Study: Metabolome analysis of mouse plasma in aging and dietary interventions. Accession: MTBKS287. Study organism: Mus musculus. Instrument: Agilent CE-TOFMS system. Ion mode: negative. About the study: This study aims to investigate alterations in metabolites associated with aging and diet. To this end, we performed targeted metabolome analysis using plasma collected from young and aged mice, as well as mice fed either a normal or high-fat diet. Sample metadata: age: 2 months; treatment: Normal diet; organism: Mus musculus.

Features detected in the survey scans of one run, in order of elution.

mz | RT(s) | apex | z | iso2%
61.344 | 1393 | 1.9e3 | - | -
61.810 | 1394 | 1.6e3 | - | -
61.837 | 1394 | 1.5e3 | - | -
61.317 | 1395 | 2.1e3 | - | -
77.022 | 1395 | 1.3e3 | - | -
134.044 | 1396 | 3.1e3 | - | -
61.527 | 1396 | 1.6e3 | - | -
61.467 | 1396 | 1.8e3 | - | -
118.767 | 1396 | 1.6e3 | - | -
72.995 | 1396 | 1.4e3 | - | -
60.166 | 1397 | 6.7e3 | - | -
61.185 | 1397 | 2.3e3 | - | -
60.147 | 1398 | 7.3e3 | - | -
58.900 | 1398 | 4.2e3 | - | -
60.581 | 1398 | 3.5e3 | - | -
61.545 | 1398 | 1.8e3 | - | -
121.829 | 1398 | 1.4e3 | - | -
118.685 | 1398 | 1.9e3 | - | -
124.039 | 1398 | 1.6e3 | - | -
61.116 | 1399 | 2.7e3 | - | -
60.423 | 1400 | 4.6e3 | - | -
60.351 | 1400 | 4.9e3 | - | -
60.445 | 1400 | 4.3e3 | - | -
92.525 | 1401 | 2.0e3 | - | -
92.469 | 1402 | 2.2e3 | - | -
61.536 | 1402 | 1.7e3 | - | -
92.189 | 1403 | 5.5e3 | - | -
194.988 | 1403 | 3.3e3 | - | -
124.034 | 1403 | 1.5e3 | - | -
152.058 | 1403 | 1.5e3 | - | -
178.072 | 1403 | 1.3e3 | - | -
60.763 | 1404 | 2.9e3 | - | -
121.689 | 1404 | 1.6e3 | - | -
61.947 | 1404 | 1.4e3 | - | -
682.029 | 1404 | 1.4e3 | - | -
120.727 | 1405 | 3.1e3 | - | -
120.535 | 1406 | 3.7e3 | - | -
58.611 | 1406 | 3.5e3 | - | -
120.907 | 1406 | 2.6e3 | - | -
120.172 | 1406 | 7.2e3 | - | -
60.202 | 1406 | 6.3e3 | - | -
60.396 | 1406 | 4.5e3 | - | -
92.291 | 1406 | 3.4e3 | - | -
120.689 | 1406 | 3.0e3 | - | -
58.865 | 1407 | 4.1e3 | - | -
61.208 | 1407 | 2.4e3 | - | -
121.649 | 1407 | 1.6e3 | - | -
120.274 | 1409 | 5.1e3 | - | -
120.209 | 1410 | 6.7e3 | - | -
62.027 | 1410 | 2.6e3 | - | -
121.418 | 1410 | 2.0e3 | - | -
106.025 | 1410 | 1.7e3 | - | -
124.044 | 1410 | 1.7e3 | - | -
123.989 | 1410 | 1.6e3 | - | -
61.819 | 1410 | 1.4e3 | - | -
61.869 | 1410 | 1.4e3 | - | -
58.563 | 1411 | 3.6e3 | - | -
120.791 | 1412 | 2.7e3 | - | -
682.027 | 1412 | 1.6e3 | - | -
58.914 | 1412 | 4.1e3 | - | -
92.195 | 1413 | 4.9e3 | - | -
92.223 | 1413 | 4.6e3 | - | -
58.784 | 1413 | 4.2e3 | - | -
106.021 | 1413 | 1.9e3 | - | -
60.835 | 1414 | 2.8e3 | - | -
121.201 | 1414 | 2.3e3 | - | -
121.771 | 1414 | 1.4e3 | - | -
60.889 | 1414 | 2.7e3 | - | -
89.027 | 1414 | 1.3e3 | - | -
60.166 | 1415 | 6.8e3 | - | -
194.988 | 1415 | 3.0e3 | - | -
121.175 | 1415 | 2.3e3 | - | -
120.427 | 1416 | 4.3e3 | - | -
60.599 | 1416 | 3.5e3 | - | -
124.034 | 1416 | 1.8e3 | - | -
61.117 | 1416 | 2.6e3 | - | -
61.093 | 1417 | 3.2e3 | - | -
77.022 | 1417 | 2.0e3 | - | -
121.669 | 1417 | 1.6e3 | - | -
61.135 | 1418 | 2.6e3 | - | -
118.957 | 1418 | 1.7e3 | - | -
61.281 | 1418 | 2.2e3 | - | -
344.983 | 1418 | 1.6e3 | - | -
121.752 | 1418 | 1.4e3 | - | -
119.859 | 1419 | 7.8e3 | - | -
92.252 | 1419 | 4.1e3 | - | -
60.708 | 1419 | 3.1e3 | - | -
94.992 | 1419 | 1.8e3 | - | -
121.470 | 1419 | 1.8e3 | - | -
121.502 | 1420 | 1.8e3 | - | -
121.572 | 1420 | 1.6e3 | - | -
77.996 | 1421 | 4.0e3 | - | -
294.987 | 1421 | 2.2e3 | - | -
120.778 | 1422 | 2.9e3 | - | -
58.572 | 1422 | 3.2e3 | - | -
120.862 | 1422 | 2.6e3 | - | -
62.061 | 1422 | 1.5e3 | - | -
118.785 | 1423 | 1.6e3 | - | -
150.047 | 1423 | 1.4e3 | - | -
121.303 | 1424 | 2.2e3 | - | -
59.895 | 1425 | 8.3e3 | - | -
119.891 | 1425 | 7.3e3 | - | -
77.999 | 1425 | 3.7e3 | - | -
92.291 | 1425 | 3.2e3 | - | -
118.691 | 1425 | 1.8e3 | - | -
61.719 | 1425 | 1.4e3 | - | -
59.949 | 1426 | 7.5e3 | - | -
119.948 | 1426 | 6.7e3 | - | -
61.149 | 1426 | 2.4e3 | - | -
121.560 | 1426 | 1.7e3 | - | -
118.046 | 1426 | 1.6e3 | - | -
61.732 | 1426 | 1.5e3 | - | -
60.962 | 1426 | 2.4e3 | - | -
120.555 | 1427 | 3.9e3 | - | -
62.094 | 1427 | 1.4e3 | - | -
61.272 | 1428 | 2.2e3 | - | -
118.539 | 1428 | 1.8e3 | - | -
118.970 | 1428 | 1.7e3 | - | -
58.971 | 1428 | 4.7e3 | - | -
120.996 | 1428 | 2.5e3 | - | -
92.447 | 1428 | 2.1e3 | - | -
60.184 | 1429 | 6.7e3 | - | -
344.982 | 1429 | 1.5e3 | - | -
61.920 | 1429 | 1.3e3 | - | -
144.990 | 1430 | 2.6e3 | - | -
58.615 | 1430 | 3.6e3 | - | -
118.856 | 1430 | 1.7e3 | - | -
61.454 | 1431 | 1.9e3 | - | -
94.992 | 1431 | 1.7e3 | - | -
62.027 | 1432 | 2.5e3 | - | -
106.021 | 1432 | 2.2e3 | - | -
61.307 | 1432 | 2.1e3 | - | -
123.993 | 1433 | 1.7e3 | - | -
60.622 | 1434 | 3.5e3 | - | -
144.995 | 1434 | 2.5e3 | - | -
61.317 | 1434 | 2.1e3 | - | -
60.767 | 1436 | 2.8e3 | - | -
121.437 | 1436 | 1.8e3 | - | -
121.746 | 1436 | 1.5e3 | - | -
61.203 | 1438 | 2.3e3 | - | -
120.753 | 1438 | 2.9e3 | - | -
144.991 | 1438 | 2.5e3 | - | -
118.932 | 1438 | 1.7e3 | - | -
58.846 | 1440 | 4.1e3 | - | -
121.348 | 1440 | 1.9e3 | - | -
682.029 | 1440 | 1.4e3 | - | -
61.837 | 1440 | 1.4e3 | - | -
61.372 | 1440 | 2.0e3 | - | -
94.991 | 1440 | 1.7e3 | - | -
58.971 | 1441 | 4.5e3 | - | -
58.941 | 1441 | 4.5e3 | - | -
92.246 | 1441 | 4.0e3 | - | -
92.291 | 1441 | 3.4e3 | - | -
294.981 | 1441 | 2.4e3 | - | -
61.244 | 1441 | 2.2e3 | - | -
92.547 | 1441 | 2.0e3 | - | -
118.387 | 1441 | 1.9e3 | - | -
194.988 | 1442 | 3.1e3 | - | -
60.962 | 1442 | 2.4e3 | - | -
121.470 | 1442 | 1.7e3 | - | -
60.872 | 1443 | 2.6e3 | - | -
118.172 | 1443 | 2.0e3 | - | -
144.995 | 1444 | 2.5e3 | - | -
58.448 | 1444 | 1.3e3 | - | -
61.171 | 1444 | 2.3e3 | - | -
106.025 | 1445 | 1.9e3 | - | -
118.488 | 1446 | 1.9e3 | - | -
61.591 | 1446 | 1.6e3 | - | -
118.640 | 1446 | 1.8e3 | - | -
61.682 | 1447 | 1.6e3 | - | -
61.623 | 1447 | 1.6e3 | - | -
61.271 | 1448 | 2.2e3 | - | -
58.668 | 1448 | 4.0e3 | - | -
121.367 | 1448 | 2.0e3 | - | -
58.647 | 1449 | 3.8e3 | - | -
120.740 | 1449 | 3.0e3 | - | -
60.581 | 1450 | 3.7e3 | - | -
134.043 | 1450 | 3.0e3 | - | -
75.980 | 1450 | 2.3e3 | - | -
59.886 | 1451 | 8.4e3 | - | -
120.172 | 1451 | 7.2e3 | - | -
120.452 | 1451 | 4.1e3 | - | -
66.000 | 1451 | 1.4e3 | - | -
60.184 | 1452 | 6.6e3 | - | -
61.153 | 1452 | 2.4e3 | - | -
121.816 | 1452 | 1.4e3 | - | -
119.994 | 1453 | 6.3e3 | - | -
58.708 | 1453 | 4.2e3 | - | -
92.189 | 1454 | 4.6e3 | - | -
60.672 | 1454 | 3.3e3 | - | -
77.022 | 1454 | 1.6e3 | - | -
61.782 | 1454 | 1.5e3 | - | -
61.901 | 1454 | 1.4e3 | - | -
58.567 | 1455 | 3.0e3 | - | -
118.792 | 1455 | 1.6e3 | - | -
60.464 | 1456 | 4.3e3 | - | -
123.989 | 1456 | 1.9e3 | - | -
124.035 | 1456 | 1.7e3 | - | -
120.919 | 1457 | 2.5e3 | - | -
94.992 | 1457 | 1.7e3 | - | -
60.744 | 1458 | 3.0e3 | - | -
61.185 | 1458 | 2.4e3 | - | -
119.987 | 1459 | 5.9e3 | - | -
60.541 | 1459 | 3.8e3 | - | -
62.027 | 1460 | 2.2e3 | - | -
62.089 | 1461 | 1.4e3 | - | -
120.797 | 1462 | 2.7e3 | - | -
144.990 | 1462 | 2.6e3 | - | -
58.518 | 1462 | 2.5e3 | - | -
61.381 | 1462 | 2.0e3 | - | -
121.521 | 1462 | 1.7e3 | - | -
682.021 | 1462 | 1.5e3 | - | -
106.024 | 1463 | 1.9e3 | - | -
194.993 | 1464 | 3.3e3 | - | -
118.710 | 1464 | 1.7e3 | - | -
61.226 | 1466 | 2.3e3 | - | -
91.036 | 1466 | 2.1e3 | - | -
77.022 | 1466 | 1.8e3 | - | -
118.141 | 1466 | 2.1e3 | - | -
123.993 | 1466 | 1.9e3 | - | -
120.421 | 1467 | 4.2e3 | - | -
118.172 | 1467 | 2.0e3 | - | -
150.047 | 1468 | 1.4e3 | - | -
58.936 | 1468 | 4.6e3 | - | -
121.271 | 1468 | 2.2e3 | - | -
118.932 | 1469 | 1.8e3 | - | -
60.166 | 1470 | 6.9e3 | - | -
77.997 | 1470 | 4.2e3 | - | -
60.690 | 1470 | 3.4e3 | - | -
121.547 | 1470 | 1.9e3 | - | -
60.645 | 1470 | 3.3e3 | - | -
61.135 | 1470 | 2.6e3 | - | -
121.175 | 1470 | 2.5e3 | - | -
121.419 | 1470 | 1.9e3 | - | -
58.528 | 1472 | 2.9e3 | - | -
58.864 | 1473 | 4.4e3 | - | -
120.401 | 1474 | 4.8e3 | - | -
120.587 | 1474 | 3.6e3 | - | -
144.990 | 1474 | 2.5e3 | - | -
118.513 | 1474 | 1.8e3 | - | -
94.990 | 1474 | 1.8e3 | - | -
92.224 | 1474 | 4.6e3 | - | -
152.058 | 1474 | 1.6e3 | - | -
122.046 | 1475 | 2.4e3 | - | -
60.256 | 1476 | 5.8e3 | - | -
194.988 | 1476 | 3.0e3 | - | -
180.080 | 1476 | 1.7e3 | - | -
92.508 | 1476 | 2.0e3 | - | -
180.034 | 1477 | 7.9e3 | 1 | -
58.695 | 1477 | 4.0e3 | - | -
92.291 | 1477 | 3.3e3 | - | -
60.532 | 1478 | 3.8e3 | - | -
121.835 | 1478 | 1.3e3 | - | -
61.499 | 1478 | 1.7e3 | - | -
118.008 | 1478 | 1.6e3 | - | -
92.660 | 1478 | 1.4e3 | - | -
92.391 | 1479 | 2.6e3 | - | -
61.381 | 1480 | 1.9e3 | - | -
344.983 | 1480 | 1.3e3 | - | -
60.202 | 1480 | 6.4e3 | - | -
60.636 | 1480 | 3.4e3 | - | -
60.441 | 1482 | 4.5e3 | - | -
121.226 | 1482 | 2.3e3 | - | -
61.773 | 1482 | 1.4e3 | - | -
194.988 | 1482 | 2.9e3 | - | -
94.991 | 1482 | 1.9e3 | - | -
118.172 | 1482 | 1.8e3 | - | -
60.292 | 1483 | 5.3e3 | - | -
58.967 | 1483 | 4.3e3 | - | -
118.907 | 1483 | 1.5e3 | - | -
121.201 | 1484 | 2.3e3 | - | -
294.981 | 1484 | 2.2e3 | - | -
60.346 | 1485 | 5.0e3 | - | -
92.576 | 1485 | 1.9e3 | - | -
58.936 | 1486 | 4.5e3 | - | -
60.962 | 1486 | 2.4e3 | - | -
118.096 | 1486 | 1.9e3 | - | -
58.532 | 1487 | 3.0e3 | - | -
144.995 | 1487 | 2.5e3 | - | -
61.709 | 1487 | 1.5e3 | - | -
58.615 | 1488 | 3.5e3 | - | -
121.354 | 1488 | 1.9e3 | - | -
61.590 | 1488 | 1.7e3 | - | -
118.406 | 1488 | 1.9e3 | - | -
124.035 | 1488 | 1.7e3 | - | -
60.581 | 1489 | 3.6e3 | - | -
121.252 | 1490 | 2.1e3 | - | -
121.284 | 1490 | 2.0e3 | - | -
120.536 | 1490 | 3.6e3 | - | -
61.089 | 1490 | 3.1e3 | - | -
77.023 | 1490 | 2.4e3 | - | -
91.037 | 1490 | 1.9e3 | - | -
118.793 | 1490 | 1.6e3 | - | -
61.728 | 1491 | 1.5e3 | - | -
59.891 | 1493 | 8.1e3 | - | -
150.047 | 1493 | 1.4e3 | - | -
59.949 | 1494 | 7.5e3 | - | -
60.903 | 1494 | 2.5e3 | - | -
60.926 | 1494 | 2.4e3 | - | -
118.907 | 1494 | 1.4e3 | - | -
194.988 | 1495 | 3.1e3 | - | -
121.143 | 1495 | 2.8e3 | - | -
61.340 | 1495 | 1.9e3 | - | -
118.172 | 1496 | 2.0e3 | - | -
60.337 | 1496 | 5.1e3 | - | -
121.585 | 1496 | 1.6e3 | - | -
60.482 | 1497 | 4.2e3 | - | -
118.932 | 1497 | 1.7e3 | - | -
60.405 | 1499 | 4.5e3 | - | -
92.257 | 1499 | 3.7e3 | - | -
94.995 | 1499 | 1.6e3 | - | -
62.066 | 1499 | 1.3e3 | - | -
120.983 | 1500 | 2.3e3 | - | -
61.682 | 1500 | 1.6e3 | - | -
60.432 | 1500 | 4.3e3 | - | -
118.349 | 1501 | 2.0e3 | - | -
61.764 | 1501 | 1.5e3 | - | -
60.305 | 1502 | 5.4e3 | - | -
120.471 | 1502 | 4.2e3 | - | -
92.340 | 1502 | 3.2e3 | - | -
61.458 | 1502 | 1.8e3 | - | -
66.000 | 1502 | 1.7e3 | - | -
144.990 | 1503 | 2.7e3 | - | -
121.508 | 1504 | 1.7e3 | - | -
61.308 | 1504 | 2.0e3 | - | -
58.554 | 1505 | 2.9e3 | - | -
60.184 | 1506 | 6.7e3 | - | -
58.606 | 1506 | 3.6e3 | - | -
77.022 | 1506 | 1.5e3 | - | -
61.837 | 1506 | 1.4e3 | - | -
124.040 | 1506 | 1.8e3 | - | -
194.993 | 1507 | 2.9e3 | - | -
152.058 | 1507 | 1.7e3 | - | -
180.080 | 1508 | 2.1e3 | - | -
150.047 | 1508 | 1.5e3 | - | -
121.701 | 1508 | 1.4e3 | - | -
120.996 | 1508 | 2.5e3 | - | -
61.545 | 1508 | 1.8e3 | - | -
120.523 | 1509 | 3.6e3 | - | -
144.990 | 1509 | 2.7e3 | - | -
62.024 | 1509 | 2.3e3 | - | -
121.213 | 1509 | 2.3e3 | - | -
106.021 | 1509 | 1.6e3 | - | -
92.195 | 1510 | 4.7e3 | - | -
118.476 | 1510 | 1.7e3 | - | -
121.598 | 1510 | 1.6e3 | - | -
134.043 | 1511 | 2.9e3 | - | -
58.531 | 1513 | 2.7e3 | - | -
118.634 | 1513 | 1.8e3 | - | -
118.856 | 1514 | 1.7e3 | - | -
61.344 | 1514 | 2.0e3 | - | -
119.987 | 1515 | 6.1e3 | - | -
61.089 | 1515 | 3.1e3 | - | -
60.206 | 1516 | 6.3e3 | - | -
194.988 | 1516 | 3.3e3 | - | -
61.317 | 1516 | 2.0e3 | - | -
121.399 | 1516 | 1.8e3 | - | -
118.729 | 1516 | 1.8e3 | - | -
120.996 | 1516 | 2.5e3 | - | -
118.831 | 1517 | 1.5e3 | - | -
61.723 | 1517 | 1.5e3 | - | -
92.693 | 1517 | 1.4e3 | - | -
89.027 | 1518 | 1.4e3 | - | -
58.704 | 1519 | 4.0e3 | - | -
92.246 | 1519 | 3.7e3 | - | -
58.598 | 1519 | 3.5e3 | - | -
118.431 | 1520 | 1.9e3 | - | -
61.490 | 1520 | 1.8e3 | - | -
60.355 | 1520 | 5.0e3 | - | -
121.264 | 1521 | 2.2e3 | - | -
92.224 | 1522 | 4.0e3 | - | -
121.713 | 1522 | 1.4e3 | - | -
60.265 | 1522 | 5.6e3 | - | -
106.021 | 1522 | 1.6e3 | - | -
119.898 | 1523 | 7.1e3 | - | -
60.166 | 1523 | 7.1e3 | - | -
119.961 | 1523 | 7.0e3 | - | -
60.148 | 1524 | 7.1e3 | - | -
61.194 | 1524 | 2.3e3 | - | -
118.223 | 1524 | 2.1e3 | - | -
121.482 | 1524 | 1.8e3 | - | -
294.981 | 1524 | 2.4e3 | - | -
121.188 | 1524 | 2.3e3 | - | -
121.835 | 1524 | 1.4e3 | - | -
60.899 | 1525 | 2.7e3 | - | -
96.973 | 1525 | 1.6e3 | - | -
60.184 | 1526 | 6.8e3 | - | -
61.262 | 1526 | 2.1e3 | - | -
106.024 | 1526 | 1.8e3 | - | -
118.970 | 1526 | 1.7e3 | - | -
61.540 | 1526 | 1.7e3 | - | -
682.028 | 1526 | 1.5e3 | - | -
61.655 | 1526 | 1.6e3 | - | -
62.025 | 1527 | 2.5e3 | - | -
60.609 | 1528 | 3.4e3 | - | -
118.355 | 1528 | 1.8e3 | - | -
120.280 | 1528 | 5.4e3 | - | -
144.995 | 1528 | 2.4e3 | - | -
123.993 | 1528 | 1.6e3 | - | -
121.893 | 1528 | 1.3e3 | - | -
